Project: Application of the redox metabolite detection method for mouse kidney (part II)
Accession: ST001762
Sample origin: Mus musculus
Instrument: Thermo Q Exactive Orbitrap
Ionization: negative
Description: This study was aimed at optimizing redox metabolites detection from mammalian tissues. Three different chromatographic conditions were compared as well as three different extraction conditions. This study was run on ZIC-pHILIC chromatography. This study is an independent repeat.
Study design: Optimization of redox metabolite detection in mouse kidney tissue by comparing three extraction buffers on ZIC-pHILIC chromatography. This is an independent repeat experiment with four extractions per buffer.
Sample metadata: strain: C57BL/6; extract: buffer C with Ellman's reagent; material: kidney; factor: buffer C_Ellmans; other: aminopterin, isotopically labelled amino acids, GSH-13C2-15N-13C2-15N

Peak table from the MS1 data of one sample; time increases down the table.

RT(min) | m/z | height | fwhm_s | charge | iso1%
14.13 | 122.968 | 5.1e5 | 19 | - | -
14.13 | 185.091 | 1.4e5 | 22 | - | -
14.13 | 320.896 | 9.1e4 | 10 | - | -
14.16 | 91.022 | 6.6e5 | 61 | - | -
14.18 | 394.965 | 3.2e5 | 3 | - | -
14.18 | 143.108 | 9.2e5 | 22 | - | -
14.18 | 117.929 | 8.0e5 | 10 | - | -
14.18 | 140.978 | 2.5e5 | 81 | - | -
14.23 | 213.999 | 2.6e5 | 85 | - | -
14.28 | 84.009 | 6.6e5 | 18 | - | -
14.28 | 90.971 | 5.1e5 | 9 | - | -
14.31 | 129.056 | 1.4e5 | 127 | - | -
14.36 | 114.934 | 5.1e5 | 36 | - | -
14.38 | 135.030 | 6.2e5 | 6 | - | -
14.38 | 179.056 | 3.2e5 | 6 | - | -
14.38 | 133.014 | 1.7e5 | 6 | - | -
14.38 | 116.960 | 1.7e5 | 223 | - | -
14.38 | 88.988 | 1.4e5 | 6 | - | -
14.38 | 140.012 | 1.2e5 | 6 | - | -
14.38 | 274.950 | 9.1e4 | 4 | - | -
14.43 | 100.986 | 7.6e5 | 6 | - | -
14.43 | 244.875 | 1.0e5 | 21 | - | -
14.43 | 116.924 | 7.8e4 | 6 | - | -
14.46 | 273.883 | 2.4e5 | 70 | - | -
14.48 | 91.022 | 6.1e5 | 6 | - | -
14.48 | 381.970 | 1.8e5 | 27 | - | -
14.51 | 143.108 | 9.6e5 | 18 | - | -
14.51 | 118.927 | 3.0e5 | 196 | - | -
14.51 | 140.966 | 1.5e5 | 252 | - | -
14.51 | 116.933 | 7.4e4 | 9 | - | -
14.56 | 185.155 | 9.6e4 | 231 | - | -
14.56 | 169.087 | 8.6e4 | 55 | - | -
14.58 | 213.982 | 2.0e5 | 33 | - | -
14.61 | 229.976 | 7.6e4 | 19 | - | -
14.66 | 293.063 | 7.6e4 | 18 | - | -
14.68 | 178.060 | 1.1e5 | 22 | - | -
14.71 | 100.986 | 8.1e5 | 9 | - | -
14.71 | 316.890 | 2.2e5 | 94 | - | -
14.71 | 290.945 | 1.5e5 | 78 | - | -
14.71 | 85.030 | 1.1e5 | 174 | - | -
14.71 | 196.910 | 1.1e5 | 69 | - | -
14.73 | 195.086 | 6.3e5 | 27 | 1 | 8
14.73 | 90.971 | 5.1e5 | 21 | - | -
14.73 | 196.903 | 2.8e5 | 192 | - | -
14.73 | 153.997 | 2.4e5 | 30 | - | -
14.73 | 234.872 | 8.6e4 | 63 | - | -
14.76 | 131.083 | 3.5e5 | 24 | - | -
14.76 | 378.988 | 2.4e5 | 21 | - | -
14.76 | 183.113 | 2.1e5 | 25 | - | -
14.76 | 235.079 | 2.1e5 | 24 | 1 | 15
14.76 | 143.916 | 1.7e5 | 145 | - | -
14.76 | 301.051 | 1.5e5 | 24 | - | -
14.76 | 238.870 | 1.1e5 | 34 | - | -
14.76 | 229.062 | 1.0e5 | 19 | - | -
14.76 | 237.871 | 8.9e4 | 45 | - | -
14.76 | 444.948 | 7.9e4 | 23 | - | -
14.76 | 510.885 | 7.5e4 | 19 | 1 | 33
14.76 | 315.894 | 7.2e4 | 13 | - | -
14.76 | 295.034 | 7.1e4 | 12 | - | -
14.78 | 369.198 | 8.2e4 | 15 | - | -
14.81 | 91.022 | 6.9e5 | 19 | - | -
14.81 | 274.880 | 1.1e5 | 30 | - | -
14.83 | 192.911 | 3.9e5 | 229 | - | -
14.83 | 290.894 | 9.5e4 | 14 | - | -
14.83 | 99.926 | 8.5e4 | 70 | - | -
14.86 | 118.933 | 1.0e5 | 184 | - | -
14.88 | 100.986 | 7.8e5 | 42 | - | -
14.88 | 279.069 | 7.7e4 | 19 | - | -
14.96 | 389.475 | 1.4e5 | 21 | - | -
15.03 | 143.108 | 8.9e5 | 15 | - | -
15.08 | 240.871 | 1.4e5 | 84 | - | -
15.08 | 220.936 | 9.8e4 | 27 | - | -
15.18 | 115.076 | 5.6e5 | 148 | - | -
15.23 | 90.971 | 4.7e5 | 7 | - | -
15.23 | 216.854 | 7.7e4 | 121 | - | -
15.30 | 141.002 | 9.3e4 | 18 | - | -
15.33 | 143.108 | 9.4e5 | 27 | - | -
15.35 | 105.936 | 1.1e5 | 243 | - | -
15.38 | 116.960 | 1.2e5 | 271 | - | -
15.38 | 99.926 | 8.6e4 | 30 | - | -
15.38 | 149.097 | 8.1e4 | 349 | - | -
15.40 | 94.993 | 3.6e5 | 105 | - | -
15.43 | 117.929 | 9.5e5 | 6 | - | -
15.48 | 169.087 | 7.9e4 | 18 | - | -
15.50 | 363.977 | 7.6e4 | 21 | - | -
15.55 | 100.986 | 7.9e5 | 9 | - | -
15.55 | 138.911 | 1.9e5 | 166 | - | -
15.60 | 143.108 | 9.4e5 | 6 | - | -
15.63 | 94.993 | 4.1e5 | 6 | - | -
15.68 | 256.890 | 7.9e4 | 25 | - | -
15.68 | 116.924 | 7.3e4 | 7 | - | -
15.70 | 178.903 | 1.6e5 | 181 | - | -
15.73 | 91.022 | 6.6e5 | 9 | - | -
15.73 | 84.009 | 6.2e5 | 9 | - | -
15.73 | 122.968 | 5.8e5 | 123 | - | -
15.73 | 94.993 | 3.9e5 | 9 | - | -
15.75 | 117.929 | 9.6e5 | 9 | - | -
15.75 | 156.921 | 1.2e5 | 213 | - | -
15.75 | 224.083 | 7.7e4 | 15 | - | -
15.80 | 100.986 | 8.4e5 | 13 | - | -
15.83 | 96.977 | 1.4e5 | 15 | - | -
15.85 | 117.929 | 9.6e5 | 7 | - | -
15.85 | 91.022 | 6.9e5 | 7 | - | -
15.90 | 90.971 | 5.4e5 | 12 | - | -
15.90 | 350.861 | 1.4e5 | 118 | - | -
15.95 | 100.986 | 8.6e5 | 9 | - | -
15.98 | 143.108 | 9.3e5 | 7 | - | -
16.00 | 194.940 | 7.1e4 | 84 | - | -
16.03 | 222.915 | 3.8e5 | 382 | - | -
16.03 | 166.054 | 1.5e5 | 100 | - | -
16.03 | 232.925 | 7.1e4 | 31 | - | -
16.05 | 84.009 | 6.1e5 | 15 | - | -
16.05 | 140.978 | 2.9e5 | 168 | - | -
16.05 | 204.913 | 1.8e5 | 382 | - | -
16.10 | 88.004 | 1.7e5 | 235 | - | -
16.10 | 274.880 | 9.2e4 | 48 | - | -
16.15 | 90.971 | 4.9e5 | 10 | - | -
16.20 | 143.108 | 9.1e5 | 6 | - | -
16.20 | 100.986 | 7.7e5 | 4 | - | -
16.28 | 90.971 | 5.0e5 | 7 | - | -
16.33 | 94.993 | 5.2e5 | 36 | - | -
16.40 | 96.978 | 1.6e5 | 12 | - | -
16.48 | 122.968 | 5.3e5 | 43 | - | -
16.50 | 143.108 | 9.3e5 | 15 | - | -
16.53 | 115.076 | 5.1e5 | 7 | - | -
16.53 | 154.947 | 1.2e5 | 70 | - | -
16.60 | 91.022 | 6.4e5 | 54 | - | -
16.63 | 115.076 | 5.5e5 | 27 | - | -
16.63 | 96.977 | 1.4e5 | 7 | - | -
16.65 | 156.943 | 5.1e5 | 413 | - | -
16.68 | 90.971 | 5.0e5 | 16 | - | -
16.70 | 117.929 | 8.4e5 | 7 | - | -
16.70 | 94.993 | 6.0e5 | 28 | - | -
16.73 | 100.986 | 7.9e5 | 31 | - | -
16.73 | 396.960 | 2.3e5 | 27 | - | -
16.73 | 494.890 | 9.2e4 | 19 | - | -
16.73 | 306.985 | 8.3e4 | 23 | - | -
16.78 | 416.947 | 8.7e4 | 19 | - | -
16.83 | 154.947 | 7.8e4 | 13 | - | -
16.83 | 259.984 | 7.5e4 | 17 | - | -
16.88 | 117.929 | 8.9e5 | 12 | - | -
16.88 | 84.009 | 6.2e5 | 31 | - | -
16.88 | 303.974 | 8.8e4 | 31 | - | -
16.95 | 143.108 | 8.9e5 | 15 | - | -
16.98 | 350.975 | 9.2e4 | 21 | - | -
17.00 | 117.929 | 7.5e5 | 7 | - | -
17.03 | 90.971 | 5.0e5 | 18 | - | -
17.08 | 255.233 | 7.5e5 | 3 | 1 | 17
17.08 | 281.249 | 4.1e5 | 3 | 1 | 23
17.08 | 283.264 | 1.7e5 | 3 | 1 | 21
17.08 | 311.169 | 1.3e5 | 3 | - | -
17.08 | 241.217 | 1.3e5 | 3 | - | -
17.08 | 253.217 | 1.2e5 | 4 | - | -
17.08 | 325.185 | 1.1e5 | 3 | - | -
17.08 | 279.233 | 7.2e4 | 3 | - | -
17.25 | 143.108 | 8.1e5 | 7 | - | -
17.25 | 122.968 | 4.6e5 | 7 | - | -
17.25 | 96.977 | 1.6e5 | 19 | - | -
17.33 | 115.076 | 5.7e5 | 31 | - | -
17.33 | 239.060 | 7.3e4 | 66 | - | -
17.35 | 117.929 | 7.0e5 | 9 | - | -
17.35 | 365.993 | 8.4e4 | 24 | 1 | 19
17.35 | 169.087 | 7.1e4 | 34 | - | -
17.38 | 154.947 | 9.8e4 | 69 | - | -
17.40 | 363.977 | 9.4e4 | 24 | - | -
17.45 | 74.994 | 1.3e5 | 166 | - | -
17.48 | 143.108 | 9.6e5 | 25 | - | -
17.48 | 94.993 | 6.9e5 | 6 | - | -
17.48 | 96.977 | 1.4e5 | 61 | - | -
17.53 | 117.929 | 7.4e5 | 10 | - | -
17.55 | 135.945 | 7.8e4 | 127 | - | -
17.55 | 392.864 | 7.2e4 | 87 | 1 | 31
17.63 | 84.009 | 6.1e5 | 33 | 1 | 5
17.63 | 328.925 | 5.4e5 | 200 | - | -
17.65 | 94.993 | 7.1e5 | 16 | - | -
17.65 | 250.948 | 5.7e5 | 195 | - | -
17.65 | 156.908 | 1.9e5 | 49 | - | -
17.68 | 90.971 | 5.0e5 | 18 | - | -
17.75 | 117.929 | 7.1e5 | 4 | - | -
17.75 | 251.947 | 7.4e4 | 79 | 1 | 22
17.80 | 140.966 | 1.4e5 | 133 | - | -
17.83 | 143.108 | 9.2e5 | 13 | - | -
17.83 | 406.903 | 2.5e5 | 163 | - | -
17.83 | 329.925 | 1.0e5 | 69 | - | -
17.85 | 117.929 | 6.3e5 | 16 | - | -
17.85 | 90.971 | 4.6e5 | 13 | - | -
17.93 | 91.022 | 6.8e5 | 13 | - | -
17.93 | 166.054 | 1.4e5 | 136 | - | -
17.98 | 100.986 | 7.9e5 | 16 | - | -
18.03 | 94.993 | 8.0e5 | 12 | - | -
18.08 | 89.024 | 3.9e5 | 108 | - | -
18.18 | 122.968 | 5.0e5 | 28 | - | -
18.18 | 330.922 | 7.6e4 | 18 | - | -
18.20 | 100.986 | 8.6e5 | 16 | - | -
18.20 | 94.993 | 8.1e5 | 10 | - | -
18.23 | 90.971 | 4.5e5 | 13 | - | -
18.25 | 84.009 | 7.4e5 | 7 | 1 | 4
18.30 | 314.886 | 2.5e5 | 212 | - | -
18.30 | 332.897 | 1.3e5 | 24 | - | -
18.33 | 84.009 | 6.7e5 | 13 | - | -
